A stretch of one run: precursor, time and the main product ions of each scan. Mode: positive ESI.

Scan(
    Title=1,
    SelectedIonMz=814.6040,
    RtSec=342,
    Mz=np.array([184.073, 631.466, 755.460, 756.553, 814.606]),
    y=np.array([12.5, 11.5, 13.3, 100.0, 15.9])
)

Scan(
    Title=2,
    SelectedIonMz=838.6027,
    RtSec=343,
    Mz=np.array([184.073, 780.550, 838.599]),
    y=np.array([11.1, 100.0, 22.6])
)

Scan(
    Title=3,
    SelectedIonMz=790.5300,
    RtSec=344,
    Mz=np.array([184.074, 185.070, 354.201, 444.220, 619.477, 703.570, 703.628, 719.459, 778.528, 779.544]),
    y=np.array([62.0, 2.5, 2.3, 3.8, 2.3, 100.0, 2.4, 3.3, 9.7, 3.4])
)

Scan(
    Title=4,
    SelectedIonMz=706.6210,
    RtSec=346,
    Mz=np.array([125.000, 184.073, 185.076, 186.078, 187.080, 688.574, 704.329]),
    y=np.array([3.2, 100.0, 47.0, 39.7, 5.6, 6.8, 2.9])
)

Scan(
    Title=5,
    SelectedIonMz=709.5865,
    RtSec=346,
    Mz=np.array([184.074, 185.080, 186.079, 264.270, 502.482, 502.512, 526.518, 650.508, 707.377, 709.581]),
    y=np.array([1.3, 1.5, 3.0, 1.2, 2.1, 2.1, 15.9, 28.5, 2.0, 100.0])
)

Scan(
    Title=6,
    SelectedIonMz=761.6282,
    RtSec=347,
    Mz=np.array([184.074, 685.563, 703.572, 761.618]),
    y=np.array([27.5, 2.1, 100.0, 17.2])
)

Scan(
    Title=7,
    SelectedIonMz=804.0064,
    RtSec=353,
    Mz=np.array([146.981, 184.073, 599.505, 621.485, 745.477, 745.556, 782.571, 783.574, 784.578, 801.996]),
    y=np.array([7.2, 8.4, 14.1, 86.3, 100.0, 7.4, 12.1, 8.0, 4.9, 7.5])
)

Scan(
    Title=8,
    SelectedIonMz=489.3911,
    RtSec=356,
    Mz=np.array([131.084, 151.078, 165.099, 177.090, 303.236, 331.264, 345.284, 429.377, 472.313, 489.393]),
    y=np.array([10.9, 5.5, 14.4, 22.5, 7.8, 8.2, 6.3, 95.5, 4.9, 100.0])
)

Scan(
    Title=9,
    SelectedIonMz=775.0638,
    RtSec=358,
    Mz=np.array([502.323, 526.322, 546.516, 599.487, 708.458, 732.546, 745.518, 772.552, 772.602, 775.053]),
    y=np.array([4.1, 2.5, 6.3, 5.1, 2.5, 2.1, 2.1, 1.7, 1.7, 100.0])
)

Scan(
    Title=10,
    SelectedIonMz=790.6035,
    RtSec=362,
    Mz=np.array([184.073, 369.351, 404.387, 605.543, 649.526, 693.512, 732.551, 751.570, 752.586, 770.474]),
    y=np.array([26.4, 52.9, 12.2, 13.1, 26.1, 4.0, 100.0, 6.9, 8.0, 3.4])
)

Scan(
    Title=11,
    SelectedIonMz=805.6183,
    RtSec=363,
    Mz=np.array([184.072, 600.509, 621.481, 622.485, 745.485, 746.482, 782.557, 787.610, 803.980, 804.017]),
    y=np.array([100.0, 6.7, 7.3, 35.8, 4.9, 46.9, 8.0, 8.6, 3.0, 3.0])
)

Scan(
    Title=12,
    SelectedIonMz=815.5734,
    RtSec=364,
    Mz=np.array([184.073, 626.522, 632.529, 674.525, 732.551, 756.552, 806.572, 807.575, 808.567, 815.584]),
    y=np.array([13.7, 2.2, 2.2, 4.5, 13.7, 2.2, 59.1, 52.3, 5.0, 100.0])
)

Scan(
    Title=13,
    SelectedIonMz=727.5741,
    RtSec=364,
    Mz=np.array([146.983, 522.523, 544.507, 668.492, 725.259, 727.568]),
    y=np.array([0.8, 1.2, 13.5, 33.7, 1.5, 100.0])
)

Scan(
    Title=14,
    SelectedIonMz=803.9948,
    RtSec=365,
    Mz=np.array([184.074, 220.172, 413.265, 621.483, 621.507, 745.482, 779.527, 780.564, 782.551, 801.977]),
    y=np.array([76.5, 10.2, 34.4, 100.0, 36.4, 95.4, 14.4, 14.4, 24.0, 9.7])
)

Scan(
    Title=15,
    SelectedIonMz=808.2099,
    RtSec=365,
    Mz=np.array([125.000, 184.073, 185.076, 186.077, 805.999]),
    y=np.array([3.3, 100.0, 21.9, 7.7, 8.1])
)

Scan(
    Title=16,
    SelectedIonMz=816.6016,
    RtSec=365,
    Mz=np.array([184.073, 627.544, 633.482, 757.472, 757.502, 758.571, 804.542, 804.575, 807.581, 808.576]),
    y=np.array([93.3, 7.8, 22.9, 15.6, 7.9, 100.0, 13.2, 10.0, 8.6, 18.7])
)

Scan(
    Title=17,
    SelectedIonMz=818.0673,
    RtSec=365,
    Mz=np.array([184.074, 550.329, 645.475, 646.488, 769.469, 770.469, 806.567, 807.568, 808.577, 818.061]),
    y=np.array([26.6, 11.7, 14.7, 15.8, 24.5, 13.1, 100.0, 86.7, 11.1, 41.6])
)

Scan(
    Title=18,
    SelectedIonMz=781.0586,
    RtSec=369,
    Mz=np.array([146.981, 184.073, 575.512, 576.506, 597.488, 598.488, 721.478, 722.482, 758.570, 760.576]),
    y=np.array([16.7, 68.7, 15.8, 20.5, 75.1, 68.6, 75.9, 96.2, 100.0, 19.9])
)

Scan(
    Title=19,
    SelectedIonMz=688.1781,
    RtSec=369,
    Mz=np.array([281.050, 283.047, 355.068, 356.065, 357.066, 371.102, 372.095, 373.100, 431.086, 688.180]),
    y=np.array([12.1, 10.4, 27.4, 16.6, 39.5, 20.9, 9.0, 27.6, 10.7, 100.0])
)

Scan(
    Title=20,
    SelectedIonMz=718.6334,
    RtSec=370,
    Mz=np.array([125.000, 184.073, 185.076, 700.583, 716.300]),
    y=np.array([3.2, 100.0, 19.0, 4.6, 2.3])
)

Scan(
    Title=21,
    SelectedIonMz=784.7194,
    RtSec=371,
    Mz=np.array([125.000, 184.073, 185.076, 186.077, 782.070]),
    y=np.array([4.1, 100.0, 38.6, 15.8, 7.7])
)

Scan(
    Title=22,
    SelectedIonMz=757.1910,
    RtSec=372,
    Mz=np.array([124.997, 184.075, 185.075, 185.091, 754.535]),
    y=np.array([3.5, 100.0, 8.4, 2.1, 6.5])
)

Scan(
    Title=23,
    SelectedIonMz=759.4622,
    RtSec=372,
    Mz=np.array([86.097, 124.999, 184.073, 184.857, 184.962, 185.075, 496.337, 497.343, 576.506, 757.153]),
    y=np.array([4.6, 11.9, 100.0, 5.3, 6.3, 40.9, 3.7, 4.7, 2.8, 19.8])
)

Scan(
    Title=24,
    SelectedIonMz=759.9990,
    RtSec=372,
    Mz=np.array([86.097, 125.000, 184.073, 185.076, 186.077, 757.146]),
    y=np.array([2.3, 5.5, 100.0, 22.3, 2.0, 3.6])
)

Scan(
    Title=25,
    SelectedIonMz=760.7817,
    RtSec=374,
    Mz=np.array([125.000, 184.073, 185.076, 186.077, 758.147]),
    y=np.array([5.0, 100.0, 48.7, 22.2, 10.0])
)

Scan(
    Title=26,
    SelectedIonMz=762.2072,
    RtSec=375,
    Mz=np.array([184.072, 185.077, 186.078, 187.084, 759.574, 760.129]),
    y=np.array([100.0, 46.2, 38.0, 11.5, 17.5, 7.7])
)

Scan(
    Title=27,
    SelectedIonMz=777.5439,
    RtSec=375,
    Mz=np.array([443.248, 478.317, 478.335, 502.326, 575.487, 575.500, 649.422, 664.298, 737.454, 777.538]),
    y=np.array([3.5, 4.8, 5.7, 13.7, 3.3, 3.3, 7.6, 2.9, 3.0, 100.0])
)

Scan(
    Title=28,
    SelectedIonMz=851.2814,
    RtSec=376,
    Mz=np.array([281.051, 341.017, 355.070, 356.071, 371.099, 372.102, 429.087, 445.119, 446.116, 816.220]),
    y=np.array([35.7, 38.1, 100.0, 71.3, 64.6, 60.3, 38.7, 37.8, 42.6, 66.4])
)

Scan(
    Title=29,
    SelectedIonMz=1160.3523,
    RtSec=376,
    Mz=np.array([184.076, 721.446, 758.537, 758.583, 759.582, 780.540, 781.567, 784.571, 808.569, 1160.354]),
    y=np.array([13.9, 6.9, 21.1, 56.3, 21.1, 100.0, 14.3, 47.7, 50.9, 84.2])
)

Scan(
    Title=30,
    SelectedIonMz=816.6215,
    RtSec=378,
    Mz=np.array([184.073, 758.564]),
    y=np.array([45.4, 100.0])
)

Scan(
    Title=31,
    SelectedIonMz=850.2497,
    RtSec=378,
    Mz=np.array([281.048, 341.024, 355.072, 371.104, 445.124, 577.107, 790.604, 792.581, 815.206, 850.251]),
    y=np.array([10.4, 14.6, 44.3, 42.1, 15.0, 8.1, 16.6, 14.6, 23.6, 100.0])
)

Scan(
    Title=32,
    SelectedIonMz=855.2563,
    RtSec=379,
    Mz=np.array([184.075, 282.056, 358.065, 448.379, 672.512, 796.503, 796.529, 797.581, 797.604, 825.525]),
    y=np.array([54.0, 22.3, 75.4, 37.5, 37.3, 25.0, 65.6, 25.0, 100.0, 38.1])
)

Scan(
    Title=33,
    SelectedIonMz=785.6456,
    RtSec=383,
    Mz=np.array([86.098, 125.000, 184.073, 184.857, 184.963, 185.076, 496.340, 497.343, 602.523, 783.088]),
    y=np.array([4.1, 11.3, 100.0, 3.9, 5.7, 38.8, 2.8, 3.4, 2.6, 19.7])
)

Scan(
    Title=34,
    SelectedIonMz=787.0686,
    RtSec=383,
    Mz=np.array([125.000, 184.074, 185.076, 186.078, 784.087]),
    y=np.array([3.8, 100.0, 28.4, 13.0, 2.1])
)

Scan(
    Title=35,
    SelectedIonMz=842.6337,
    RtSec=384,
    Mz=np.array([184.073, 784.585, 842.632]),
    y=np.array([13.9, 100.0, 20.9])
)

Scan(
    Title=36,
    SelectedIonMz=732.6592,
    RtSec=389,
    Mz=np.array([125.000, 184.073, 185.076, 714.598, 730.271]),
    y=np.array([4.2, 100.0, 28.3, 8.0, 4.4])
)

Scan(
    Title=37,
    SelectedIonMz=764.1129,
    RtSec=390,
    Mz=np.array([146.983, 184.077, 279.269, 579.535, 581.502, 623.543, 705.483, 721.475, 734.566, 756.563]),
    y=np.array([9.0, 5.6, 5.3, 58.5, 11.9, 9.4, 100.0, 6.0, 8.6, 5.7])
)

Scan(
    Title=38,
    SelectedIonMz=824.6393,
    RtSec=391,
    Mz=np.array([184.073, 185.077, 186.080, 544.337, 766.575]),
    y=np.array([92.1, 19.4, 6.0, 4.2, 100.0])
)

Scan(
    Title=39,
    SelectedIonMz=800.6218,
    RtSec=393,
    Mz=np.array([184.073, 185.074, 186.080, 222.011, 741.464, 742.574, 768.586, 782.576, 790.570, 798.060]),
    y=np.array([97.0, 18.4, 5.0, 6.4, 6.1, 100.0, 21.6, 4.5, 11.9, 5.5])
)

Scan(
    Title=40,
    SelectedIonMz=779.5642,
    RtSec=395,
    Mz=np.array([445.266, 478.327, 504.346, 577.518, 580.548, 596.534, 638.516, 651.434, 720.529, 779.558]),
    y=np.array([1.4, 8.9, 11.2, 3.7, 1.1, 3.5, 3.8, 3.1, 6.9, 100.0])
)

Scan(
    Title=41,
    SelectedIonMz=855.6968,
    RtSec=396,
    Mz=np.array([184.072, 186.075, 309.298, 760.577, 768.581, 768.615, 796.603, 797.591, 797.662, 810.581]),
    y=np.array([24.7, 3.0, 2.9, 19.5, 100.0, 30.2, 6.1, 31.9, 3.1, 13.6])
)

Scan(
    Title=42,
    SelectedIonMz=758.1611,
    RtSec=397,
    Mz=np.array([125.000, 184.073, 185.076, 740.616, 756.204]),
    y=np.array([2.8, 100.0, 9.3, 2.4, 2.5])
)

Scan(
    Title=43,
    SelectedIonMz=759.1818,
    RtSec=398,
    Mz=np.array([124.999, 184.073, 185.075, 186.078, 740.625, 741.626]),
    y=np.array([3.2, 100.0, 22.3, 4.7, 2.3, 2.2])
)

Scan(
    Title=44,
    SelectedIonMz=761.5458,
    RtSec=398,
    Mz=np.array([86.097, 124.999, 184.072, 184.857, 184.961, 185.074, 496.339, 497.341, 578.520, 759.162]),
    y=np.array([4.2, 11.0, 100.0, 4.1, 6.0, 40.4, 3.2, 4.2, 2.7, 18.0])
)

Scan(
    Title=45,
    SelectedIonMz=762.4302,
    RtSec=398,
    Mz=np.array([86.097, 125.000, 184.073, 185.075, 186.077, 760.160]),
    y=np.array([2.1, 5.4, 100.0, 49.6, 24.7, 11.3])
)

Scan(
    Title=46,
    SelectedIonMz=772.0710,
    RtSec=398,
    Mz=np.array([184.073, 185.075, 504.344, 577.521, 599.497, 723.495, 724.501, 760.583, 761.590, 772.075]),
    y=np.array([100.0, 14.0, 7.7, 7.3, 8.4, 9.1, 9.0, 96.8, 96.8, 29.7])
)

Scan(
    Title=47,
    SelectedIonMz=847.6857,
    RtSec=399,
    Mz=np.array([184.073, 760.583]),
    y=np.array([10.9, 100.0])
)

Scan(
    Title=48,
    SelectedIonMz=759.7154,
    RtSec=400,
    Mz=np.array([125.000, 184.073, 185.076, 186.077, 741.617]),
    y=np.array([2.3, 100.0, 23.7, 7.6, 4.0])
)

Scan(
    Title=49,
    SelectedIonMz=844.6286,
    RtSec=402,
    Mz=np.array([184.073, 761.588, 786.599, 844.621]),
    y=np.array([17.6, 5.9, 100.0, 91.2])
)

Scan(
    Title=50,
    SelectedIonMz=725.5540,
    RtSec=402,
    Mz=np.array([203.177, 266.281, 269.228, 361.274, 362.277, 364.261, 365.264, 485.290, 584.510, 707.520]),
    y=np.array([6.8, 5.8, 6.0, 88.6, 100.0, 65.7, 48.3, 10.9, 57.5, 7.8])
)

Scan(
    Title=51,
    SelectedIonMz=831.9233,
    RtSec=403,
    Mz=np.array([184.074, 184.091, 649.510, 744.574, 772.576, 786.593, 786.639, 808.585, 810.586, 810.603]),
    y=np.array([59.5, 15.4, 12.2, 16.8, 20.0, 100.0, 19.2, 23.4, 14.6, 15.6])
)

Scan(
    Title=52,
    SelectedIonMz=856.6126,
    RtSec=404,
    Mz=np.array([146.986, 184.075, 651.531, 673.518, 769.590, 797.509, 798.601]),
    y=np.array([3.7, 13.4, 11.0, 85.9, 4.0, 100.0, 15.3])
)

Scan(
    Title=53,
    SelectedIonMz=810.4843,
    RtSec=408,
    Mz=np.array([86.098, 125.000, 166.062, 184.073, 184.961, 524.369, 526.327, 808.015]),
    y=np.array([3.5, 9.4, 2.0, 100.0, 3.7, 6.0, 2.6, 17.6])
)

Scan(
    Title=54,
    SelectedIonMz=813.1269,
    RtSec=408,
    Mz=np.array([125.000, 184.073, 185.076, 186.077, 810.594]),
    y=np.array([3.5, 100.0, 34.5, 15.2, 3.1])
)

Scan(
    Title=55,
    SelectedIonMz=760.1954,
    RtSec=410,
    Mz=np.array([184.074, 223.066, 267.000, 281.052, 341.019, 355.070, 371.103, 429.090, 445.134, 760.203]),
    y=np.array([92.5, 11.0, 10.9, 13.9, 5.9, 54.3, 66.5, 10.9, 5.0, 100.0])
)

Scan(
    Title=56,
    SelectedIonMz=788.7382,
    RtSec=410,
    Mz=np.array([86.098, 124.999, 184.073, 185.076, 186.077, 525.374, 786.096]),
    y=np.array([2.2, 6.3, 100.0, 51.6, 24.7, 2.0, 13.6])
)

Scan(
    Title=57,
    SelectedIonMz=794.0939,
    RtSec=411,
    Mz=np.array([184.073, 354.291, 651.534, 651.560, 652.536, 653.540, 787.606, 792.037, 792.081]),
    y=np.array([53.7, 3.0, 7.4, 2.2, 39.5, 100.0, 2.2, 2.0, 2.0])
)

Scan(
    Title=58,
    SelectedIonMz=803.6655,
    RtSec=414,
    Mz=np.array([184.072, 185.076, 413.267, 720.596, 743.575, 744.586, 745.594, 785.646, 796.574, 803.660]),
    y=np.array([26.2, 1.3, 2.2, 1.3, 2.3, 1.7, 25.1, 1.8, 1.3, 100.0])
)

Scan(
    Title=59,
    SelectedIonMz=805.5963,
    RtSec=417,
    Mz=np.array([184.073, 185.072, 528.339, 603.547, 604.537, 664.558, 746.509, 746.535, 746.590, 747.606]),
    y=np.array([18.2, 4.0, 3.0, 2.8, 3.6, 2.8, 3.0, 3.1, 10.0, 100.0])
)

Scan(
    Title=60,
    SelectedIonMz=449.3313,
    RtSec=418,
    Mz=np.array([58.888, 59.064, 364.209, 366.124, 406.378, 407.361, 407.374, 419.303, 432.240]),
    y=np.array([7.6, 100.0, 4.7, 14.2, 14.9, 14.9, 17.4, 10.1, 15.4])
)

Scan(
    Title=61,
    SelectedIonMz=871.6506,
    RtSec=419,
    Mz=np.array([184.072, 812.616, 813.616]),
    y=np.array([12.1, 6.9, 100.0])
)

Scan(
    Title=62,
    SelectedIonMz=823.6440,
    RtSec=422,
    Mz=np.array([184.073, 185.076, 607.566, 651.531, 775.525, 812.609, 813.615, 823.639]),
    y=np.array([14.1, 2.1, 1.5, 0.8, 0.9, 9.4, 0.9, 100.0])
)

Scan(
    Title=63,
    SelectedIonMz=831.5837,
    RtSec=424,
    Mz=np.array([184.072, 467.354, 744.566, 772.613, 773.580, 773.625, 780.616, 781.102, 784.567, 831.596]),
    y=np.array([27.3, 3.1, 5.8, 6.0, 5.0, 73.4, 3.0, 3.0, 11.7, 100.0])
)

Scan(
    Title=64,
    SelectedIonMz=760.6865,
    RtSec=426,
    Mz=np.array([125.000, 184.073, 185.076, 742.627, 758.218]),
    y=np.array([3.5, 100.0, 23.9, 8.0, 3.8])
)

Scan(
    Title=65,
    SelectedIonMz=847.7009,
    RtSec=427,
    Mz=np.array([86.097, 184.073, 185.076, 760.584, 760.644, 764.588, 776.610, 788.533, 788.613, 789.617]),
    y=np.array([4.4, 56.4, 10.4, 5.8, 22.6, 7.6, 11.3, 5.7, 3.4, 100.0])
)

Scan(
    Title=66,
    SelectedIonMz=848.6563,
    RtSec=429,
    Mz=np.array([184.073, 185.077, 789.615, 790.622, 810.574, 848.650]),
    y=np.array([13.6, 1.0, 2.6, 21.5, 0.6, 100.0])
)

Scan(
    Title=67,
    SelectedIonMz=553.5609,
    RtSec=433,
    Mz=np.array([252.270, 253.271, 264.269, 265.272, 282.279, 283.281, 505.514, 517.517, 535.527]),
    y=np.array([3.4, 3.2, 35.7, 38.9, 4.4, 5.2, 3.5, 9.0, 100.0])
)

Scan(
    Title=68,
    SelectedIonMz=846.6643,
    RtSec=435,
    Mz=np.array([184.073, 788.614]),
    y=np.array([16.8, 100.0])
)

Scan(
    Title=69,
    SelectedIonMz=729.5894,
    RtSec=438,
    Mz=np.array([294.314, 295.316, 337.274, 338.276, 392.291, 393.294, 460.282, 461.288, 588.542, 711.548]),
    y=np.array([4.5, 4.3, 90.0, 100.0, 49.6, 54.6, 6.6, 7.6, 48.1, 7.9])
)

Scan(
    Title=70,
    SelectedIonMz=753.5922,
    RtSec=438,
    Mz=np.array([269.222, 294.309, 295.317, 361.274, 362.278, 392.290, 393.295, 485.297, 612.542, 735.558]),
    y=np.array([4.8, 6.5, 5.7, 100.0, 93.4, 65.0, 65.7, 5.8, 63.7, 12.9])
)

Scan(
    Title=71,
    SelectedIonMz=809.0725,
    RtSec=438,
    Mz=np.array([184.070, 625.552, 625.587, 626.583, 749.573, 750.529, 750.581, 774.604, 784.616, 809.080]),
    y=np.array([24.5, 39.5, 74.4, 37.2, 100.0, 25.5, 61.8, 20.7, 41.7, 39.7])
)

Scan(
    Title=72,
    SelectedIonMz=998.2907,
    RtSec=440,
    Mz=np.array([266.999, 281.051, 341.016, 355.069, 371.101, 429.087, 445.118, 503.107, 963.252, 998.278]),
    y=np.array([2.6, 5.1, 5.5, 14.7, 16.5, 10.7, 10.6, 7.5, 10.4, 100.0])
)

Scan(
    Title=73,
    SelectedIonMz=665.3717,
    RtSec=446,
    Mz=np.array([215.140, 361.098, 447.228, 548.538, 549.243, 566.556, 567.262, 605.314, 623.326, 665.376]),
    y=np.array([11.0, 12.0, 9.8, 31.4, 17.0, 9.2, 62.6, 40.8, 100.0, 57.1])
)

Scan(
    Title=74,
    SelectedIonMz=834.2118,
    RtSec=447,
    Mz=np.array([223.065, 267.000, 281.050, 341.018, 355.070, 371.101, 429.093, 445.118, 821.653, 834.218]),
    y=np.array([3.7, 3.6, 5.6, 5.0, 25.5, 24.0, 7.7, 10.0, 2.9, 100.0])
)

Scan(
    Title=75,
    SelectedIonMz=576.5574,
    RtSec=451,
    Mz=np.array([89.061, 133.088, 151.094, 177.112, 195.122, 377.320, 391.343, 531.431, 559.386, 576.556]),
    y=np.array([2.9, 3.8, 2.3, 2.4, 25.5, 2.8, 1.7, 2.5, 10.1, 100.0])
)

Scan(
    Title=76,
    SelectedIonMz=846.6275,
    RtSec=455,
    Mz=np.array([184.072, 185.076, 661.605, 663.564, 787.554, 787.668, 788.667, 846.625]),
    y=np.array([17.1, 2.2, 2.3, 2.1, 14.3, 6.8, 95.6, 100.0])
)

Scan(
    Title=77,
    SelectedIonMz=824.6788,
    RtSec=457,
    Mz=np.array([184.072, 186.081, 612.605, 652.596, 683.574, 776.587, 795.141, 813.682, 814.693, 819.643]),
    y=np.array([84.8, 4.6, 5.4, 11.8, 5.4, 23.1, 11.0, 100.0, 15.0, 5.9])
)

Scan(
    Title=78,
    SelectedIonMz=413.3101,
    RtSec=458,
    Mz=np.array([118.921, 136.931, 162.946, 222.025, 264.256, 264.275, 301.141, 378.308, 404.308, 413.310]),
    y=np.array([4.6, 4.9, 29.0, 9.7, 7.6, 9.1, 16.2, 13.6, 40.1, 100.0])
)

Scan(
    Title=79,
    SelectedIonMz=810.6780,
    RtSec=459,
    Mz=np.array([184.072, 626.584, 627.585, 750.579, 751.577, 808.085]),
    y=np.array([4.6, 8.0, 55.9, 10.4, 100.0, 2.7])
)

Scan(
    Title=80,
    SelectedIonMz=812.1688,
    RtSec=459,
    Mz=np.array([184.073, 626.579, 750.576, 751.569, 787.656, 787.683, 788.669, 809.650, 810.654, 812.159]),
    y=np.array([56.6, 14.3, 19.3, 16.3, 28.5, 16.8, 41.2, 82.0, 65.5, 100.0])
)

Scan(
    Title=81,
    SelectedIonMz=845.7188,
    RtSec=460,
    Mz=np.array([184.073, 787.667, 845.718]),
    y=np.array([17.5, 100.0, 25.8])
)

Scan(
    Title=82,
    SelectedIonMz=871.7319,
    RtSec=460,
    Mz=np.array([184.073, 812.559, 813.682, 871.735]),
    y=np.array([13.8, 3.9, 100.0, 17.8])
)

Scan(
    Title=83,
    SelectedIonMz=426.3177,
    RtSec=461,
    Mz=np.array([86.098, 118.923, 136.935, 162.946, 184.073, 222.020, 264.269, 409.271, 417.313, 426.319]),
    y=np.array([1.6, 1.6, 2.6, 17.2, 2.8, 5.5, 12.6, 1.8, 18.2, 100.0])
)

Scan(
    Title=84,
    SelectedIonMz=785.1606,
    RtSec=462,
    Mz=np.array([184.076, 184.099, 185.080, 264.266, 644.604]),
    y=np.array([100.0, 18.0, 24.1, 14.4, 44.9])
)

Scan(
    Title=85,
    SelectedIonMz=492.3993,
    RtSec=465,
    Mz=np.array([100.114, 102.129, 251.050, 307.108, 363.172, 419.227, 419.238, 462.295, 475.299, 492.405]),
    y=np.array([18.3, 89.4, 30.9, 32.1, 71.4, 14.1, 14.1, 9.8, 100.0, 28.8])
)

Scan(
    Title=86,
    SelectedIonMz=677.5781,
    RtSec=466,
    Mz=np.array([59.064, 380.288, 579.529, 641.506, 677.574]),
    y=np.array([30.3, 16.2, 25.1, 1.5, 100.0])
)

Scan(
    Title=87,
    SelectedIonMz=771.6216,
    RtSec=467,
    Mz=np.array([264.271, 390.371, 612.603, 630.541, 630.618, 710.587, 728.522, 753.631]),
    y=np.array([4.3, 2.4, 29.7, 4.0, 100.0, 6.0, 5.1, 17.7])
)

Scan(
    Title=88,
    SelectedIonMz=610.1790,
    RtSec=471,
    Mz=np.array([221.083, 266.998, 281.051, 313.274, 355.069, 400.988, 415.035, 489.058, 575.501, 610.181]),
    y=np.array([8.8, 8.4, 10.6, 3.8, 44.4, 4.8, 3.4, 2.6, 21.3, 100.0])
)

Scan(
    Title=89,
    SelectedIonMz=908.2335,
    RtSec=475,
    Mz=np.array([266.998, 281.051, 297.081, 341.018, 355.070, 371.100, 429.086, 445.119, 823.673, 908.232]),
    y=np.array([2.7, 5.5, 2.3, 6.7, 17.3, 19.6, 10.2, 12.4, 3.0, 100.0])
)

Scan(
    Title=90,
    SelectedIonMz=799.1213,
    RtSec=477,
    Mz=np.array([149.027, 184.069, 391.270, 391.293, 392.286, 392.304, 392.323, 593.605, 618.592, 636.625]),
    y=np.array([34.3, 91.5, 100.0, 36.1, 83.4, 25.0, 33.4, 51.3, 69.9, 10.6])
)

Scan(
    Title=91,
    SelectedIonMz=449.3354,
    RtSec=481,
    Mz=np.array([59.064, 320.182]),
    y=np.array([100.0, 2.9])
)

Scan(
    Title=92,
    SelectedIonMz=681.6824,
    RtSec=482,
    Mz=np.array([88.113, 496.278, 551.328, 552.321, 552.343, 576.561, 594.617, 608.372, 608.402, 664.456]),
    y=np.array([25.7, 14.8, 11.1, 14.8, 12.5, 14.6, 6.6, 10.8, 8.9, 100.0])
)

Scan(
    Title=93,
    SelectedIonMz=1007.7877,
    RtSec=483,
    Mz=np.array([413.264, 617.509, 947.650, 1007.786]),
    y=np.array([65.9, 100.0, 4.0, 55.8])
)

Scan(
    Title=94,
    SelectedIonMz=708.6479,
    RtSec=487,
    Mz=np.array([88.113, 603.637, 708.642]),
    y=np.array([41.3, 4.1, 100.0])
)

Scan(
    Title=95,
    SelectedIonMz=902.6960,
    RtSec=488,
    Mz=np.array([184.072, 815.701, 843.604, 902.695]),
    y=np.array([10.4, 11.7, 0.8, 100.0])
)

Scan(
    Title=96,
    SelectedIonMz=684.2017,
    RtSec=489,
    Mz=np.array([147.065, 207.030, 221.083, 266.998, 281.051, 341.017, 355.069, 400.982, 429.088, 684.201]),
    y=np.array([2.0, 3.7, 6.8, 3.2, 3.7, 23.4, 15.1, 2.6, 35.0, 100.0])
)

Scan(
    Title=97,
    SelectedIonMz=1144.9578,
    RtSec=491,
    Mz=np.array([632.620, 831.999, 834.670, 835.173, 977.669]),
    y=np.array([3.5, 3.7, 100.0, 33.9, 2.9])
)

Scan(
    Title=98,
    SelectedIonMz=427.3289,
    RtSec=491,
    Mz=np.array([139.115, 162.948, 180.957, 185.118, 222.021, 243.018, 264.269, 295.201, 418.321, 427.328]),
    y=np.array([2.4, 18.3, 2.7, 2.8, 6.7, 2.4, 16.3, 4.3, 22.8, 100.0])
)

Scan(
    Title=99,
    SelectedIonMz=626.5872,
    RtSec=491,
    Mz=np.array([327.288, 339.288, 353.308, 591.534, 609.563, 626.594]),
    y=np.array([21.3, 22.7, 3.8, 100.0, 2.6, 4.0])
)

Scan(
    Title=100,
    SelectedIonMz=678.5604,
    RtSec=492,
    Mz=np.array([379.286, 381.298, 383.314, 407.304, 461.371, 573.488, 580.527, 601.525, 643.548, 678.565]),
    y=np.array([15.5, 17.1, 7.0, 6.7, 7.8, 5.1, 8.6, 10.1, 4.9, 100.0])
)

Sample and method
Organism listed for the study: Homo sapiens
Study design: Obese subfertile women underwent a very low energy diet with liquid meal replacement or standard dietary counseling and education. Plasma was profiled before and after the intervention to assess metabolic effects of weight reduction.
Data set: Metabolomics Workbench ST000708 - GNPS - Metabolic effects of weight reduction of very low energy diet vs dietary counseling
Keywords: Metabolomics Workbench, ST000708, MS analysis
